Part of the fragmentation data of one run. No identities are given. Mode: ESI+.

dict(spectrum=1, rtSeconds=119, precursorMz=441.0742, masses=[325.0453, 209.0153, 307.0334, 191.0043, 172.9945, 227.0250, 326.0479, 308.0363, 327.0448, 348.0629, 323.0816, 86.0956, 309.0300, 192.0086, 399.1020, 229.0241, 277.0394, 173.9980, 211.0144, 307.2080, 127.0870, 155.0847, 210.0160, 130.0490], heights=[100, 86, 60, 59, 25, 18, 11, 8, 6, 5, 4, 4, 4, 4, 3, 3, 2, 2, 2, 2, 2, 2, 2, 2])

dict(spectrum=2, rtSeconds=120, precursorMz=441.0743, masses=[209.0149, 325.0442, 191.0048, 307.0361, 172.9944, 227.0248, 308.0377, 327.0390, 326.0526, 210.0136, 193.0025, 297.1645, 211.0135, 143.0006, 309.0308, 355.1535, 305.0784, 348.0621, 86.0977, 364.1268, 277.0401, 399.1028, 109.0234, 249.1168, 329.2351, 343.0609, 84.9585, 176.9913], heights=[100, 71, 67, 42, 22, 22, 7, 7, 5, 5, 5, 4, 3, 3, 3, 3, 3, 3, 3, 3, 2, 2, 2, 2, 2, 2, 2, 2])

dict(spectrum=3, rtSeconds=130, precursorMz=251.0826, masses=[251.0853, 110.0705, 235.1365, 247.1386, 130.0647, 84.0796, 86.1000, 186.0471, 148.1129, 198.1600, 136.1089, 207.0933, 149.0716, 235.0785, 158.0934, 166.0728, 188.0668, 220.0771, 100.0517, 101.1040, 140.0965, 241.1372, 115.0787, 249.1305, 104.0532, 126.1035, 185.1050], heights=[100, 25, 17, 16, 15, 15, 14, 13, 12, 12, 12, 12, 11, 11, 11, 11, 11, 11, 10, 10, 10, 10, 9, 9, 8, 8, 6])

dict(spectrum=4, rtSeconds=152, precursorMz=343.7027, masses=[229.1547, 214.1302, 142.0978, 169.1089, 186.1352, 156.0950, 127.0865, 112.0870, 155.0803, 120.0803, 230.1580, 197.1028, 311.1822, 217.1339, 157.1078, 183.1465, 249.1366, 243.1318, 86.0967, 154.0966, 215.1332, 113.0687, 140.0807, 216.1321, 274.1535, 294.1503, 152.0819, 129.1129], heights=[100, 36, 35, 28, 24, 19, 17, 16, 12, 12, 11, 10, 10, 9, 7, 5, 5, 4, 4, 4, 3, 3, 3, 3, 3, 3, 2, 2])

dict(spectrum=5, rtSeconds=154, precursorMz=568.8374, masses=[230.1139, 226.1169, 231.0981, 86.0944, 129.1016, 84.0810, 120.0797, 213.0872, 198.1233, 468.2351, 84.0433, 227.1227, 339.2018, 110.0697, 183.1523, 136.0734, 243.1360, 159.0894, 567.3104, 371.1966, 454.2849, 156.0764, 86.0594, 155.0805, 214.1582, 197.1302, 101.0701, 228.1709], heights=[100, 24, 19, 16, 14, 8, 8, 7, 7, 6, 6, 5, 5, 4, 4, 4, 4, 4, 4, 4, 4, 4, 4, 3, 3, 3, 3, 3])

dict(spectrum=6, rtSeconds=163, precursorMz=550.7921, masses=[230.1133, 136.0755, 155.0812, 235.1443, 365.2188, 217.1332, 337.2235, 231.1161, 183.1499, 213.0864, 263.1389, 245.1280, 120.0802, 127.0859, 252.1348, 133.0603, 366.2209, 399.2025, 240.1708, 360.1910, 116.0704, 338.2270, 86.0965, 137.0786, 236.1470, 218.1347], heights=[100, 30, 22, 19, 18, 13, 13, 12, 10, 9, 9, 8, 6, 5, 4, 4, 4, 4, 3, 3, 3, 3, 3, 3, 3, 2])

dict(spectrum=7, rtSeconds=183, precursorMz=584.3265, masses=[162.0754, 584.3281, 261.2050, 243.1966, 163.0835, 84.0441, 324.1293, 120.0810, 144.0698, 151.1481, 95.0852, 131.1189, 86.0972, 227.1797, 244.2015, 262.2109], heights=[100, 15, 10, 6, 5, 5, 4, 4, 4, 4, 3, 2, 2, 2, 2, 2])

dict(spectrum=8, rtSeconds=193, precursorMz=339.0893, masses=[225.0420, 207.0331, 144.0806, 184.0027, 339.0876, 337.1952, 165.9930, 189.0196, 171.0941, 243.0541, 221.1094, 248.0599, 185.0095, 222.8681, 224.9529, 337.1029, 147.1079, 327.2185, 120.0841, 177.1058, 117.0006, 294.2143, 313.1323, 298.0986, 137.0699, 145.0971, 99.0804, 191.0869], heights=[100, 39, 26, 14, 13, 11, 10, 10, 10, 10, 9, 9, 8, 8, 7, 7, 7, 7, 7, 7, 7, 7, 7, 6, 6, 6, 5, 5])

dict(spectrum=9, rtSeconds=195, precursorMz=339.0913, masses=[225.0430, 207.0316, 339.0923, 137.0727, 165.9920, 337.0988, 144.0722, 189.0202, 312.2054, 226.0450, 208.0347, 142.0178, 337.2103, 145.0871, 226.1201, 98.0170, 144.9971, 210.0311, 218.1601, 259.1722, 193.1384, 116.0701, 207.1409, 291.1469, 155.0621, 165.1406, 178.1402, 198.0191], heights=[100, 74, 22, 17, 17, 15, 11, 11, 9, 9, 8, 7, 7, 7, 7, 7, 6, 6, 6, 6, 6, 6, 6, 6, 6, 6, 6, 6])

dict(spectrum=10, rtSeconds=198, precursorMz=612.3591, masses=[162.0755, 144.0666, 289.2365, 163.0773, 126.0570, 121.0857, 408.7136, 86.0933, 304.1559, 514.2315, 86.0629, 98.0603, 120.0812, 211.1076, 271.2250, 608.9440, 198.1241, 227.0494, 589.2812, 85.0281, 610.2742, 136.0770, 325.1372, 410.1873, 425.1780, 432.1071, 109.0992, 197.1897], heights=[100, 11, 8, 6, 4, 3, 3, 3, 3, 3, 3, 3, 3, 3, 3, 3, 3, 3, 3, 2, 2, 2, 2, 2, 2, 2, 2, 2])

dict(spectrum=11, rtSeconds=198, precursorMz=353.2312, masses=[353.2310, 105.0741, 351.1919, 351.2295, 351.0464, 248.9810, 220.1405, 225.0501, 273.1817, 276.1024, 139.0509, 123.1153, 159.0812, 84.0429, 240.1386, 155.0437, 196.9961, 271.2026, 305.1653, 150.1028, 167.0802, 296.1341, 144.0777, 145.0844, 149.1068, 309.1226, 309.0305, 347.1376], heights=[100, 11, 8, 7, 5, 5, 5, 5, 5, 5, 5, 5, 5, 5, 5, 4, 4, 4, 4, 4, 4, 4, 4, 4, 4, 4, 4, 4])

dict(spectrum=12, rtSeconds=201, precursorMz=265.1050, masses=[265.1054, 225.0441, 95.0442, 255.8727, 207.0272, 205.1255, 155.0751, 211.0779, 224.9381, 218.9975, 248.0869, 132.0976, 177.0699, 263.1478, 169.0850, 163.0112, 167.1473, 193.0820, 263.1254, 223.0128, 262.0757, 153.0484, 224.0616, 178.9636, 202.0252, 247.1215], heights=[100, 12, 6, 6, 5, 5, 5, 5, 5, 4, 4, 4, 4, 4, 3, 3, 3, 3, 3, 3, 3, 3, 3, 2, 2, 2])

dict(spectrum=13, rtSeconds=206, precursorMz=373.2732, masses=[355.2645, 356.2638, 213.1623, 159.1155, 135.1153, 131.0868, 273.1808, 241.1590, 85.0642, 86.0594, 120.0823, 233.1690, 95.0874, 235.1785, 266.0300, 159.0882, 237.0589, 366.1274, 121.1031, 160.0472, 284.1535, 147.9826, 239.1960, 338.2414, 123.1092, 185.0436, 189.0214, 215.1429], heights=[100, 22, 20, 20, 19, 19, 16, 15, 14, 14, 14, 14, 14, 14, 14, 13, 13, 13, 13, 13, 11, 11, 11, 11, 10, 10, 10, 10])

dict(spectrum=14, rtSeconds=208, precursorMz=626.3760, masses=[162.0757, 626.3805, 144.0642, 285.2417, 163.0791, 84.0432, 324.1314, 303.2540, 126.0518, 98.0588, 297.0752, 120.0827, 278.1212, 306.1184, 142.0664, 199.0745, 609.2419, 164.0768, 125.0134, 162.0336, 174.1272, 473.0924, 601.9131, 201.1240, 250.0703, 268.1222, 281.1676, 443.1722], heights=[100, 13, 13, 13, 9, 5, 5, 4, 3, 3, 3, 2, 2, 2, 2, 2, 2, 2, 2, 2, 2, 2, 2, 2, 2, 2, 2, 2])

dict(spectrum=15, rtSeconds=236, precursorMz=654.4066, masses=[162.0760, 654.4068, 163.0792, 437.1876, 313.2789, 324.1273, 438.1907, 331.2883, 144.0639, 84.0453, 126.0544, 257.2506], heights=[100, 14, 10, 8, 8, 7, 5, 4, 4, 3, 3, 2])

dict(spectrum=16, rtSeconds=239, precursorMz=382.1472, masses=[213.0352, 335.1475, 338.1298, 207.0300, 111.9840, 225.0474, 235.0788, 326.0990, 139.0472, 334.8797, 209.0168, 304.9992, 83.0833, 127.0377, 191.1028, 118.0677, 261.1414, 294.0311, 277.1353, 169.1509, 189.0263, 191.9814, 335.0724, 200.0277, 223.1291, 336.1544, 340.0980, 343.0980], heights=[100, 49, 16, 15, 12, 11, 11, 10, 10, 10, 9, 9, 9, 9, 9, 9, 9, 8, 8, 7, 7, 7, 7, 7, 7, 7, 7, 7])

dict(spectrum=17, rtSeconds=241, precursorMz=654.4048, masses=[162.0758, 654.4056, 163.0797, 84.0446, 331.2841, 144.0652, 324.1358, 313.2734, 314.2783, 127.0386, 97.0271], heights=[100, 18, 10, 7, 5, 4, 4, 3, 3, 2, 2])

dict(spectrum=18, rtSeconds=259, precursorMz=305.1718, masses=[305.1724, 91.0538, 225.0411, 116.0021, 170.0538, 210.1637, 211.1409, 285.1298, 191.0087, 235.9794, 263.0668, 270.8542, 117.0686, 137.0423, 257.1388, 280.9732, 247.0878, 264.2487, 220.9048, 265.1776, 288.0244, 289.0815, 164.9709, 247.0350, 303.1326, 212.2369, 86.0052, 183.1123], heights=[100, 21, 19, 6, 6, 5, 5, 5, 5, 5, 5, 5, 4, 4, 4, 4, 4, 4, 4, 4, 4, 4, 4, 4, 3, 3, 3, 3])

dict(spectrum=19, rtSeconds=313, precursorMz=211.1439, masses=[211.1457, 183.1564, 86.0954, 175.9690, 188.0211, 176.1403, 187.1187, 128.0740, 162.0071, 87.1012, 114.0887, 138.1276, 203.0484, 115.0717, 154.0748], heights=[100, 15, 14, 10, 10, 9, 8, 7, 6, 6, 6, 5, 5, 5, 5])

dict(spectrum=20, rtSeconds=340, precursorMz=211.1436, masses=[211.1408, 183.1501, 154.0575, 109.1077, 185.0727, 177.1033, 98.0597, 86.0973], heights=[100, 19, 9, 7, 7, 6, 5, 3])

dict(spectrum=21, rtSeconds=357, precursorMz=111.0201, masses=[97.0091, 106.0140, 88.0044, 98.0089, 87.0039, 96.0113, 107.0144, 78.9991], heights=[100, 58, 57, 42, 28, 20, 18, 10])

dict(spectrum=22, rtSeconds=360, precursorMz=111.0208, masses=[97.0085, 88.0048, 106.0151, 98.0093, 96.0085, 100.0146, 87.0038, 107.0136, 107.0308, 109.0182, 93.8909, 77.9997, 101.0340, 101.0133], heights=[100, 47, 20, 18, 17, 15, 13, 9, 8, 8, 7, 6, 6, 5])

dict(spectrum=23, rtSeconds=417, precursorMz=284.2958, masses=[284.2970, 97.0996, 157.1038, 83.0829, 212.8744, 263.1416, 118.9711, 227.8991, 282.2815, 88.0725, 110.1045, 279.8913, 115.9588, 261.8888], heights=[100, 9, 9, 9, 9, 8, 7, 7, 6, 5, 5, 5, 4, 4])

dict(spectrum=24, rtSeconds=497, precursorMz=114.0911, masses=[114.0899, 99.0015], heights=[100, 4])

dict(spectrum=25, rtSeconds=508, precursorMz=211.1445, masses=[211.1461, 135.1166, 98.0595, 144.0917, 151.0647, 156.1387, 183.1475, 155.1529, 175.1474], heights=[100, 11, 8, 8, 8, 8, 8, 7, 6])

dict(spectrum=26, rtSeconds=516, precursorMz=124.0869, masses=[124.0849, 106.0695, 80.0505, 115.9694, 106.0863, 107.0596, 84.0545, 96.0439], heights=[100, 7, 6, 5, 5, 5, 5, 4])

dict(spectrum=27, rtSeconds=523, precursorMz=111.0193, masses=[97.0096, 106.0156, 88.0044, 107.0116, 98.0048, 111.0181, 100.0119], heights=[100, 56, 40, 21, 13, 9, 6])

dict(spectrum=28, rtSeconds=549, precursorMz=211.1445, masses=[211.1456, 86.0986, 137.0804, 114.0900, 87.0996, 76.0427, 98.0593, 136.1205, 138.1250, 171.9715], heights=[100, 12, 7, 6, 5, 4, 4, 4, 3, 3])

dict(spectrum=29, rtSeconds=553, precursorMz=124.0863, masses=[124.0864, 83.0590], heights=[100, 10])

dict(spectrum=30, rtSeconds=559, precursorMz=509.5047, masses=[254.2476, 282.2839, 271.2696, 509.5088, 281.2946, 255.2527, 253.2642, 299.2992, 283.2784, 310.3102, 272.2794, 311.3241, 226.2160, 225.2317, 300.3080, 465.3712, 254.9994, 327.3208, 348.8638, 299.2683, 491.5165, 203.0746, 283.3229, 273.9293, 271.3090, 248.8623, 466.3871, 243.2420], heights=[100, 90, 73, 59, 48, 44, 44, 36, 31, 25, 15, 13, 13, 12, 12, 12, 11, 10, 9, 9, 9, 9, 9, 8, 8, 7, 7, 7])

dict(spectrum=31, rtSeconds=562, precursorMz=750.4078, masses=[709.3791, 710.3824, 711.3812, 712.3826, 693.3511, 713.3806, 471.1528, 219.0950, 653.3167, 317.0254, 331.1451, 695.3462, 237.1046, 710.3156, 694.3470, 175.1103, 301.0377, 639.2894, 711.4729, 487.1880, 255.0436, 335.0652], heights=[100, 52, 43, 14, 6, 6, 4, 4, 4, 4, 4, 3, 3, 3, 3, 2, 2, 2, 2, 2, 2, 2])

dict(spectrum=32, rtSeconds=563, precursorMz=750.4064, masses=[709.3796, 710.3832, 711.3808, 712.3800, 693.3423, 219.0945, 271.0742, 694.3398, 487.1857, 695.3637, 653.3182, 220.1029, 471.1566, 331.1441, 472.1613, 713.3821], heights=[100, 50, 38, 15, 10, 5, 3, 3, 3, 3, 3, 2, 2, 2, 2, 2])

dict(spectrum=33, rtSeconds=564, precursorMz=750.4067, masses=[709.3804, 710.3841, 711.3800, 693.3492, 712.3879, 694.3503, 695.3398, 219.0942, 175.1111, 331.1434, 255.0486, 299.0293, 237.1045, 750.4059, 173.1297, 473.1456, 476.1692, 696.3556, 471.1645, 220.0946, 697.3597, 631.4283, 653.3057, 301.0320], heights=[100, 49, 39, 16, 15, 8, 7, 6, 6, 5, 4, 3, 3, 3, 3, 3, 3, 3, 3, 2, 2, 2, 2, 2])

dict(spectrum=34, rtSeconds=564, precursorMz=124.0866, masses=[124.0867, 123.0911, 123.9655, 124.0358], heights=[100, 14, 10, 3])

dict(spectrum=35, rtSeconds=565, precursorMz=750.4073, masses=[709.3826, 711.3793, 710.3859, 693.3421, 712.3759, 694.3550, 331.1482, 472.1579, 237.1022, 713.3891, 219.0941, 175.1120, 505.1942, 317.0326, 319.0363, 711.6627, 90.9774, 631.4140, 709.4708, 471.1501, 695.3206, 333.0692, 696.3447, 153.0122, 265.0327, 271.0771, 655.3189, 490.1967], heights=[100, 36, 33, 12, 10, 6, 5, 5, 4, 4, 4, 3, 3, 3, 3, 3, 3, 3, 3, 3, 3, 3, 2, 2, 2, 2, 2, 2])

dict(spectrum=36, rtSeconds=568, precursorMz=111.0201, masses=[97.0095, 98.0066, 89.0026, 106.0137, 79.9986, 79.0021, 87.9967], heights=[100, 43, 40, 38, 26, 16, 10])

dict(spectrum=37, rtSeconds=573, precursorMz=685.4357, masses=[685.4370, 554.3408], heights=[100, 1])

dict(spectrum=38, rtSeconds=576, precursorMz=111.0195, masses=[97.0100, 106.0143, 88.0049, 98.0037, 84.9957, 100.0145, 107.0120], heights=[100, 35, 24, 13, 12, 9, 9])

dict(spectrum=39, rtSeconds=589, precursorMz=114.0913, masses=[114.0930, 108.0093, 97.0647, 99.0041, 91.0020, 86.0974], heights=[100, 20, 16, 15, 13, 7])

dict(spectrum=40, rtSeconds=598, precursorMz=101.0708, masses=[101.0704, 100.0757], heights=[100, 12])

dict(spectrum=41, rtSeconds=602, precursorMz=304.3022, masses=[304.3030, 91.0554, 212.2379, 90.9777, 302.3085, 92.0580, 167.0143, 163.1129, 213.2474, 222.0946, 118.9733, 176.0528, 278.1341, 138.9281, 216.8985, 212.2057], heights=[100, 34, 13, 11, 3, 2, 2, 2, 2, 2, 2, 2, 2, 2, 2, 1])

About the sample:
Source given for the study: Homo sapiens
Mass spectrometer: maXis
Preparation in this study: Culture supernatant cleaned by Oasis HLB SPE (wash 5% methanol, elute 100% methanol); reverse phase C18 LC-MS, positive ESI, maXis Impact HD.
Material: culture supernatant
Setting: anaerobic
Extract: SPE, 100% methanol elution
Method: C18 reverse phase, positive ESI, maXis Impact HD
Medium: reinforced clostridial medium
Strain: Peptostreptococcus sp. CC14N
Dataset: HMP cultures full set
Accession: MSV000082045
